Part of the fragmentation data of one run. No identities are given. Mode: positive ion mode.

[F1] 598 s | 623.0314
245.9410 81
269.9372 78
289.9446 78
291.9399 119
329.9619 83
373.9646 75
393.9676 122
413.9760 96
415.9759 159
475.9961 196
477.9889 307
540.0106 999
558.0151 382
623.0323 593

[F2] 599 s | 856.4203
354.8765 158
372.8827 999
373.8792 168
390.8946 549
391.8933 188
392.8894 207
396.9203 540
397.9195 216
414.9329 968
415.9351 284
438.9662 421
456.9765 416
457.9833 230
499.0224 174

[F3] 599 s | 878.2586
167.0564 541
225.0467 240
239.0946 999
240.1007 264
299.0612 371
355.0721 314
359.0253 272
360.0278 290
460.9486 301
475.0115 263
478.9639 263
549.0235 480
550.0197 225
637.0860 253

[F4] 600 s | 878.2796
149.0461 250
167.0551 999
168.0530 188
225.0417 236
239.0952 965
240.1015 198
299.0623 367
359.0279 190
415.0384 239
478.9616 365
549.0186 358
550.0273 203
637.0911 256
639.0934 247

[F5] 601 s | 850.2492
167.0542 745
168.0565 320
225.0435 270
239.0944 999
240.0945 309
299.0617 442
355.0715 290
359.0288 356
415.0366 463
416.0371 244
460.9530 276
478.9559 282
479.9604 235
549.0233 243

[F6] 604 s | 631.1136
156.1750 45
215.1779 50
267.2083 59
294.2829 46
349.2921 45
405.3554 113
629.4837 46
631.1158 999

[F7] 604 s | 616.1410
167.0545 282
239.0945 457
240.0956 365
241.0920 419
285.0091 305
287.0069 358
299.0604 271
300.0620 236
301.0595 490
356.0695 323
357.0691 770
358.0674 616
359.0656 309
616.1396 999

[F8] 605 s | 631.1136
147.1173 78
173.1245 94
187.1487 72
189.1631 63
197.1156 60
197.1383 62
239.1916 100
257.2256 58
281.2241 60
282.2777 66
285.0424 64
418.4052 55
425.3735 67
631.1160 999

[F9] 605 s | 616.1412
167.0543 327
239.0952 430
240.0963 342
241.0929 410
285.0102 310
287.0081 346
300.0627 295
301.0598 485
356.0716 413
357.0682 880
358.0688 727
359.0677 388
420.9926 251
616.1401 999

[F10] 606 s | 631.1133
107.0866 57
120.0900 61
133.1019 65
147.1197 101
149.1313 59
177.1602 127
179.1058 71
248.2020 71
255.2119 65
397.1383 68
627.1242 76
628.3734 91
629.3428 71
631.1090 999

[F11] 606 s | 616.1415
167.0561 386
239.0961 557
240.0950 366
241.0916 518
287.0079 560
299.0617 375
300.0614 300
301.0594 507
302.0602 298
356.0724 496
357.0672 843
358.0687 724
359.0646 399
616.1416 999

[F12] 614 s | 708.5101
439.2032 217
440.2075 40
495.2643 999
496.2693 281
497.2755 44
551.3273 884
552.3296 345
553.3357 54
607.3903 709
608.3933 263
609.3952 63
663.4526 356
664.4542 192
665.4607 41

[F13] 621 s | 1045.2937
167.0541 992
239.0949 999
240.0996 396
299.0605 361
355.0730 252
534.9669 236
594.9324 334
596.9344 272
609.0003 282
668.9593 245
683.0068 473
757.0268 291
773.0716 248
877.1631 264

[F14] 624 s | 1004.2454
299.0618 430
355.0692 999
356.0703 674
357.0689 717
359.0279 389
360.0287 247
361.0259 317
371.1004 378
372.1027 294
373.0976 359
429.0893 292
430.0900 310
431.0875 294
1004.2464 640

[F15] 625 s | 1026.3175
239.0940 278
299.0611 587
355.0701 999
356.0701 419
357.0701 206
359.0263 489
371.0985 539
372.1004 219
429.0862 342
507.0938 322
541.1230 837
542.1217 413
543.1249 403
615.1485 242

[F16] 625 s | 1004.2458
299.0622 462
355.0692 999
356.0702 690
357.0669 691
358.0679 232
359.0282 440
360.0290 261
361.0254 316
371.1004 420
372.1014 342
373.0964 388
429.0872 270
431.0859 304
1004.2440 896

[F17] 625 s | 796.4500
294.9060 999
295.9013 136
312.9184 273
313.9141 120
330.9265 127
336.9512 610
338.9453 128
354.9635 704
356.9624 153
378.9973 400
397.0134 462
399.0125 123
421.0414 174
439.0548 189

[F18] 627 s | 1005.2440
299.0620 277
301.0577 214
355.0688 550
356.0704 476
357.0685 494
358.0655 224
359.0272 220
361.0258 237
371.1018 203
372.1021 220
373.0974 235
431.0865 238
1003.2421 999
1005.2402 827

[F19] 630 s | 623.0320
207.9809 142
246.9777 114
287.9524 95
351.9588 140
393.9632 139
413.9759 165
415.9960 97
455.9905 179
457.9831 118
475.9948 209
477.9843 292
540.0046 928
558.0135 281
623.0278 999

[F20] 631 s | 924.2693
149.0435 215
167.0547 766
225.0451 358
239.0953 999
240.0952 246
299.0609 524
300.0592 180
344.9723 190
355.0691 506
356.0710 168
359.0304 226
418.9913 188
478.9624 191
534.9738 212

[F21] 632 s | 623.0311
182.9670 123
289.9443 159
308.9440 124
331.9531 221
349.9727 140
393.9759 235
413.9817 217
415.9665 127
475.9930 260
477.9852 501
540.0062 999
540.9976 151
558.0202 339
623.0295 891

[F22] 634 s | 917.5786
504.2350 117
552.2889 93
553.2767 107
565.2404 94
579.2555 365
580.2619 169
581.2633 134
607.2510 306
608.2454 125
639.2776 999
640.2794 176
885.5528 275
886.5551 135
917.5698 406

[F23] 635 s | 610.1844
149.0468 164
167.0551 406
239.0947 960
240.0948 157
285.0090 523
299.0609 516
300.0630 176
303.0216 201
344.9796 182
355.0717 999
356.0687 386
357.0644 215
373.0814 163
418.9941 208

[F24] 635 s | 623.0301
247.9372 102
287.9444 99
289.9527 105
311.9495 116
331.9508 264
393.9708 415
413.9691 166
455.9990 157
475.9964 209
477.9865 263
540.0051 999
541.0085 209
558.0161 286
623.0267 754

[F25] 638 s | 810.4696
294.9066 999
295.9093 222
296.9030 138
312.9187 177
336.9574 397
354.9605 380
368.9808 346
369.9727 189
379.0053 280
393.0117 147
397.0078 172
411.0262 188
421.0449 140
439.0546 220

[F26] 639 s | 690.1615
167.0560 371
225.0438 366
227.0413 329
239.0961 448
240.0953 386
241.0946 363
357.0675 372
359.0292 456
360.0297 596
361.0263 999
362.0262 502
431.0890 283
432.0858 378
690.1556 768

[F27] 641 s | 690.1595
167.0554 479
225.0416 362
239.0953 484
240.0941 273
241.0919 364
356.0688 272
357.0688 385
359.0288 558
360.0278 563
361.0268 999
362.0269 525
363.0250 279
431.0859 395
690.1566 896

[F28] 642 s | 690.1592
167.0548 349
225.0422 321
227.0396 355
239.0958 471
240.0962 448
241.0927 455
358.0696 281
359.0293 448
360.0289 512
361.0267 999
362.0285 482
431.0864 389
432.0855 383
690.1583 755

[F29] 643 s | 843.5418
477.2584 20
491.2151 34
492.2112 15
503.2438 610
503.3846 13
504.2471 199
505.2446 37
521.2589 125
522.2628 38
564.2441 43
565.2451 999
566.2455 392
567.2479 119
843.5402 58

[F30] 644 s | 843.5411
299.0593 16
477.2498 14
491.2019 38
503.2439 557
504.2413 190
505.2484 28
521.2573 121
522.2552 48
564.2372 30
565.2432 999
566.2456 406
567.2518 67
568.2441 16
843.5430 65

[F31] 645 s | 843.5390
424.2266 17
491.2003 29
492.2132 27
503.2455 776
504.2416 246
505.2469 63
521.2563 230
522.2523 61
523.2665 27
564.2311 29
565.2432 999
566.2475 445
567.2371 55
843.5333 110

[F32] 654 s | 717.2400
203.1839 25
237.0796 999
238.0811 150
239.0832 148
240.0972 30
250.1287 27
260.2428 24
311.0863 29
312.0955 49
326.2206 24
355.0718 29
360.0429 25
390.2846 25
714.5776 24

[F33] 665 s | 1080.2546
223.0661 356
299.0593 325
301.0572 332
355.0734 473
356.0728 792
357.0683 999
358.0722 332
371.1026 326
372.1022 307
373.0936 324
431.0920 266
1077.2645 541
1078.2729 724
1080.2539 651

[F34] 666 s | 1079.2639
299.0619 650
355.0672 909
356.0695 734
357.0682 973
358.0662 314
359.0306 477
361.0272 311
371.0992 482
372.1035 489
373.0990 543
429.0869 347
431.0859 449
1077.2649 973
1079.2634 999

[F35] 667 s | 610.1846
167.0550 457
221.0837 187
225.0440 161
239.0950 999
285.0103 417
286.0068 194
299.0608 684
303.0178 215
355.0703 674
356.0725 255
357.0663 326
373.0789 170
418.9928 257
419.9972 157

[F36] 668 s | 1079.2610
299.0620 724
301.0605 339
355.0702 999
356.0687 583
357.0676 962
359.0296 632
360.0285 508
361.0308 411
371.1004 395
372.1027 434
373.0976 465
431.0864 462
1077.2552 581
1079.2610 742

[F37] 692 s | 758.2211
167.0552 449
225.0435 371
239.0943 545
240.0965 138
281.0510 148
299.0604 999
300.0629 249
344.9773 134
355.0678 358
356.0690 168
359.0275 615
360.0266 197
415.0381 325
429.0869 146

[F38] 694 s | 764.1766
167.0561 683
225.0429 440
239.0938 529
241.0924 305
299.0613 999
300.0619 564
301.0602 750
357.0679 358
359.0291 525
360.0275 333
361.0264 662
362.0258 306
417.0340 306
764.1764 599

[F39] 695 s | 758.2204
167.0550 439
225.0421 265
239.0948 464
281.0505 129
299.0612 999
300.0623 228
301.0594 131
344.9764 119
355.0694 260
359.0278 561
360.0282 187
361.0265 112
415.0360 259
429.0884 158

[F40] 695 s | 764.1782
167.0554 488
225.0428 347
239.0939 443
240.0958 287
241.0927 278
299.0611 999
300.0615 568
301.0591 651
302.0595 346
359.0270 403
360.0262 347
361.0252 660
417.0344 297
764.1733 598

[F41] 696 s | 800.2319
167.0544 330
225.0429 292
239.0944 353
240.0936 81
281.0495 105
299.0611 999
300.0636 250
301.0555 184
355.0689 227
359.0278 598
360.0281 176
361.0237 91
415.0331 314
429.0903 124

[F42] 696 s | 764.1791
167.0545 554
225.0428 367
239.0945 512
240.0948 249
241.0916 369
299.0612 999
300.0602 568
301.0582 813
302.0587 237
359.0268 403
360.0271 354
361.0249 523
417.0343 329
764.1725 630

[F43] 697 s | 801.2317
167.0556 513
168.0548 154
225.0419 234
239.0950 372
240.0991 137
281.0484 173
299.0610 999
300.0614 264
355.0689 186
359.0286 513
360.0294 250
415.0382 218
416.0409 159
429.0877 174

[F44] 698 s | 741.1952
149.0473 95
167.0558 659
225.0452 210
239.0946 356
281.0510 258
285.0131 118
299.0647 999
301.0577 240
341.0170 154
344.9717 238
359.0293 588
360.0239 286
361.0272 152
415.0229 123

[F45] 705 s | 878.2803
163.0587 17
181.0710 40
223.0610 29
237.0790 999
238.0798 223
239.0784 132
240.0767 10
255.0901 10
311.0986 55
312.0997 20
313.0980 11
355.0659 13

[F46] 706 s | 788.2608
165.0961 16
181.0681 44
207.8548 17
225.0442 31
237.0787 999
238.0796 214
239.0789 106
240.0798 34
295.1061 24
313.1049 28
463.3529 18
719.5894 65
720.5993 43
721.5878 19

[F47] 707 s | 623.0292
247.9310 491
289.9470 207
331.9529 291
349.9523 207
374.9532 217
393.9742 937
413.9709 582
455.9856 358
457.9781 499
476.0082 205
477.9888 277
540.0167 806
558.0271 489
623.0369 999

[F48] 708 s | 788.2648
182.0708 10
223.0654 25
225.0451 14
226.0406 11
237.0786 999
238.0796 203
239.0759 110
255.0879 10
256.0840 10
299.0633 29
311.0925 51
312.0947 22
313.1112 15
720.5986 21

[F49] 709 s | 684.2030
167.0532 532
225.0440 518
226.0412 175
239.0938 589
241.0944 154
299.0612 342
341.0114 287
355.0682 420
356.0628 171
359.0279 999
360.0316 211
361.0250 194
373.0800 168
429.0894 321

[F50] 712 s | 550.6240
237.0808 117
238.0777 61
238.0974 81
348.1906 47
532.0121 57
550.6282 999

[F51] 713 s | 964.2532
167.0540 461
225.0424 398
239.0930 804
240.0932 359
299.0632 999
300.0601 233
301.0565 321
355.0711 809
356.0704 332
357.0695 234
359.0288 763
360.0289 354
415.0388 325
429.0864 388

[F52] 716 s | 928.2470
223.0622 385
285.0079 367
299.0631 671
300.0644 307
301.0578 395
355.0698 903
356.0684 942
357.0694 999
359.0284 423
360.0263 493
361.0249 726
371.0995 467
373.0995 388
431.0888 370

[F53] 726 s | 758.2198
167.0559 511
225.0403 257
239.0956 490
281.0505 142
299.0605 999
300.0621 207
355.0689 363
357.0751 99
359.0266 545
360.0318 178
361.0281 109
415.0371 268
429.0817 146
503.1010 116

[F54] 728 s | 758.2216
167.0550 619
225.0423 430
239.0937 455
281.0474 165
299.0613 999
300.0626 377
301.0591 196
355.0680 395
356.0683 183
359.0273 673
360.0286 240
415.0386 301
429.0869 271
503.1075 196

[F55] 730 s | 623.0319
289.9444 94
331.9597 86
351.9623 94
393.9690 197
395.9709 70
413.9762 224
415.9739 145
455.9871 184
475.9899 268
477.9873 371
540.0057 999
541.0096 140
558.0161 316
623.0291 936

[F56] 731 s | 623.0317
331.9539 179
351.9658 92
353.9521 79
393.9702 202
413.9723 198
415.9724 188
455.9878 206
457.9838 93
475.9918 291
477.9883 436
540.0051 999
541.0120 92
558.0167 301
623.0302 972

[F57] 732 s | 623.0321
289.9451 72
329.9576 71
331.9544 146
351.9602 103
393.9694 183
413.9777 119
415.9692 125
455.9869 194
475.9958 304
477.9901 383
540.0054 979
541.0109 109
558.0198 253
623.0320 999

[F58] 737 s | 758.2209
167.0558 485
225.0432 233
239.0949 455
281.0502 156
299.0619 999
300.0646 280
301.0590 140
344.9749 129
355.0704 248
359.0271 693
360.0284 157
415.0358 287
429.0887 217
503.1039 125

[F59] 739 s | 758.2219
167.0549 402
225.0419 315
239.0945 423
281.0519 127
299.0610 999
300.0623 262
301.0591 143
355.0696 298
359.0283 579
360.0291 172
361.0251 120
415.0355 214
429.0896 167
503.1088 115

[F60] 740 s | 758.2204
149.0442 109
167.0556 410
225.0428 276
239.0948 505
281.0505 121
299.0606 999
300.0616 295
301.0588 152
355.0692 228
359.0276 592
360.0277 159
415.0364 285
429.0879 166
503.1092 115

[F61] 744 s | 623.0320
289.9415 56
331.9553 74
351.9606 77
393.9711 185
413.9753 113
415.9727 140
455.9865 201
457.9842 57
475.9938 223
477.9872 387
540.0051 999
541.0057 100
558.0155 291
623.0321 998

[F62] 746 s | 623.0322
289.9432 87
331.9529 112
351.9602 71
393.9691 255
413.9767 134
415.9729 159
455.9878 177
457.9849 69
475.9935 223
477.9897 396
540.0065 999
541.0087 98
558.0177 316
623.0326 951

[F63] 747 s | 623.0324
289.9435 74
331.9532 143
351.9608 90
393.9698 229
413.9764 145
415.9711 143
455.9873 212
457.9835 65
475.9925 234
477.9882 371
540.0061 994
541.0112 116
558.0158 335
623.0312 999

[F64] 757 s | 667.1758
167.0572 85
225.0429 140
239.0942 81
240.0943 37
285.0120 71
299.0631 42
355.0677 70
359.0266 260
360.0298 74
361.0265 49
540.0016 67
558.0131 38
622.0300 999
623.0311 151

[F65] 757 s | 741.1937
167.0546 482
225.0436 226
239.0954 424
281.0520 109
299.0614 999
300.0620 166
301.0596 145
344.9726 162
355.0736 137
359.0300 393
360.0269 150
361.0238 90
415.0338 142
429.0853 74

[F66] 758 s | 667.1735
167.0543 129
225.0442 149
239.0933 99
285.0092 89
299.0612 59
341.0169 48
355.0679 88
359.0294 323
360.0323 78
361.0277 51
429.0948 40
540.0045 75
622.0293 999
623.0322 145

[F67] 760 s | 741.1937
167.0548 289
168.0539 147
225.0410 290
239.0952 449
281.0499 111
285.0080 100
299.0616 999
300.0619 306
301.0592 192
344.9775 145
355.0666 191
359.0272 476
360.0264 132
415.0325 177

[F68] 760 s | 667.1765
167.0550 145
225.0410 118
239.0959 110
285.0087 43
299.0631 64
341.0200 46
355.0688 87
359.0285 306
360.0274 81
361.0227 83
429.0838 53
540.0062 83
622.0289 999
623.0352 102

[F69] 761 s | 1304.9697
306.8954 42
622.0317 136
683.9529 170
701.9609 999
702.9600 133
703.9621 298
704.9640 65
711.9645 66
713.9513 44
724.9749 90
726.9509 52
1018.4866 44
1091.4843 41
1304.9708 170

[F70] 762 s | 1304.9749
306.8918 69
622.0268 174
683.9498 300
685.9434 106
701.9648 999
702.9628 213
703.9577 555
704.9730 159
705.9812 101
711.9609 78
713.9483 70
724.9764 201
886.6805 62
1304.9686 416

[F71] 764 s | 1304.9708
253.0117 43
296.9129 47
622.0306 140
683.9434 225
701.9615 999
702.9604 135
703.9493 279
705.9800 71
711.9544 102
713.9755 50
724.9670 57
932.1620 45
934.9308 54
1304.9868 263

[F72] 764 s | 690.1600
167.0581 277
225.0416 338
240.0960 289
300.0609 221
356.0697 209
357.0634 252
359.0303 306
360.0284 312
361.0287 580
362.0267 341
432.0930 246
540.0054 404
602.0235 613
690.1586 999

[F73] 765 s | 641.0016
248.9080 272
250.9349 190
266.9024 187
290.9400 235
357.9741 190
413.9948 184
478.0336 238
492.6934 181
560.7470 187
561.6450 187
563.2725 187
582.0196 320
602.0202 999
622.0369 470

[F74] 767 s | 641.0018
170.9524 145
284.9195 167
312.0952 156
320.8340 158
455.9839 206
456.5551 179
512.1733 190
521.6121 167
550.9897 176
602.0286 999
603.0228 287
603.0588 167
605.7727 188
623.0478 253

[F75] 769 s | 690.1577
167.0562 454
227.0407 277
239.0973 243
241.0914 286
357.0657 239
359.0322 312
360.0254 360
361.0260 552
362.0235 425
519.9996 302
540.0092 656
582.0170 258
602.0245 940
690.1566 999

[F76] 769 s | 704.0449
226.0468 78
250.9440 101
266.9112 116
300.0590 69
345.9721 64
357.0653 67
464.7256 68
569.8245 61
602.0250 308
623.0312 90
644.0104 999
645.0167 133
665.9667 69
685.9972 63

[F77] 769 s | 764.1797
167.0569 643
239.0939 654
299.0626 886
300.0645 623
301.0587 876
359.0282 572
361.0252 448
362.0234 472
602.0253 470
677.9647 864
695.9712 999
721.9677 394
739.9653 461
764.1754 872

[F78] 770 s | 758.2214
167.0553 376
225.0424 279
239.0946 450
281.0511 133
299.0618 999
300.0621 242
301.0587 148
344.9730 118
355.0694 237
359.0288 522
360.0294 138
415.0350 227
429.0880 174
503.1062 101

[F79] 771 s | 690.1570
225.0433 337
239.0937 232
241.0956 242
356.0746 247
359.0270 336
360.0268 234
361.0252 633
431.0896 218
477.9876 302
520.0023 403
540.0053 754
602.0273 973
603.0292 230
690.1621 999

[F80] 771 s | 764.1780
167.0549 763
239.0969 534
299.0604 592
300.0612 438
301.0627 627
357.0683 427
361.0272 657
417.0336 361
602.0201 448
677.9594 999
695.9749 913
721.9590 423
739.9615 327
764.1780 857

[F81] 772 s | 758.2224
167.0548 383
225.0425 221
239.0947 436
281.0521 127
299.0618 999
300.0614 239
301.0592 115
355.0692 254
359.0279 468
360.0288 199
361.0241 112
415.0351 265
429.0884 154
503.1064 110

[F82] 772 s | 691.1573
167.0610 123
240.0952 115
242.0915 128
357.0700 244
361.0251 216
455.9783 150
518.0015 117
520.0060 159
540.0069 709
582.0228 134
602.0184 590
675.9405 157
689.1612 999
691.1528 526

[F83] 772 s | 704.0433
264.9037 74
357.0717 61
375.2246 59
457.6973 58
529.3307 63
530.7453 74
565.0955 62
592.7169 66
594.2033 88
602.0290 125
622.0332 232
644.0104 999
645.0159 303
685.9736 71

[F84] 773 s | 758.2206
167.0553 493
225.0423 301
239.0953 340
281.0507 159
299.0615 999
300.0607 292
301.0575 125
344.9736 116
355.0693 274
359.0291 494
360.0281 190
415.0368 273
429.0881 180
503.1071 131

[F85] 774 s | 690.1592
167.0552 327
227.0421 218
239.0955 195
241.0886 267
357.0688 202
359.0290 173
360.0269 221
361.0241 402
477.9904 202
520.0015 162
540.0076 664
582.0181 173
602.0217 999
690.1613 658

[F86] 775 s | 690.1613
167.0562 195
227.0399 252
239.0943 211
285.0053 187
358.0695 179
359.0291 216
361.0269 538
362.0245 296
540.0062 718
541.0063 219
582.0209 195
602.0264 999
622.0217 190
690.1583 887

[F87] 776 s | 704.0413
133.0488 68
150.0504 84
299.0606 54
337.2040 58
355.9892 54
504.1879 59
516.8792 58
521.7965 60
544.9100 52
602.0422 60
602.5945 61
622.0283 192
644.0075 999
645.0142 99

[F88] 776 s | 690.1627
167.0549 218
239.0988 315
241.0914 308
357.0741 291
359.0279 258
360.0297 303
361.0248 577
362.0229 232
520.0040 208
540.0085 838
582.0184 345
602.0182 999
648.9829 210
690.1581 583

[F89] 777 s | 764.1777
167.0580 525
239.0930 470
299.0623 655
300.0617 999
301.0602 894
359.0323 359
360.0278 465
361.0260 570
602.0251 831
677.9667 786
695.9777 964
721.9518 775
739.9697 470
764.1844 876

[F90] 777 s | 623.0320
289.9433 69
331.9539 115
351.9611 80
393.9702 233
413.9770 150
415.9733 161
455.9873 196
457.9828 70
475.9930 238
477.9901 355
540.0062 999
541.0089 128
558.0167 335
623.0325 906

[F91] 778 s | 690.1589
167.0557 213
225.0405 283
359.0298 355
360.0263 309
361.0244 424
362.0299 325
363.0240 264
420.9894 231
477.9933 261
519.9958 381
540.0100 762
602.0179 999
603.0237 255
690.1601 721

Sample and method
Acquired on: maXis
Run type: blank
Method: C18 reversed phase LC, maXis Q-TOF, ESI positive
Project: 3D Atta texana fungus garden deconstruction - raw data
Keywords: Atta texana, Fungus-growing Atta texana
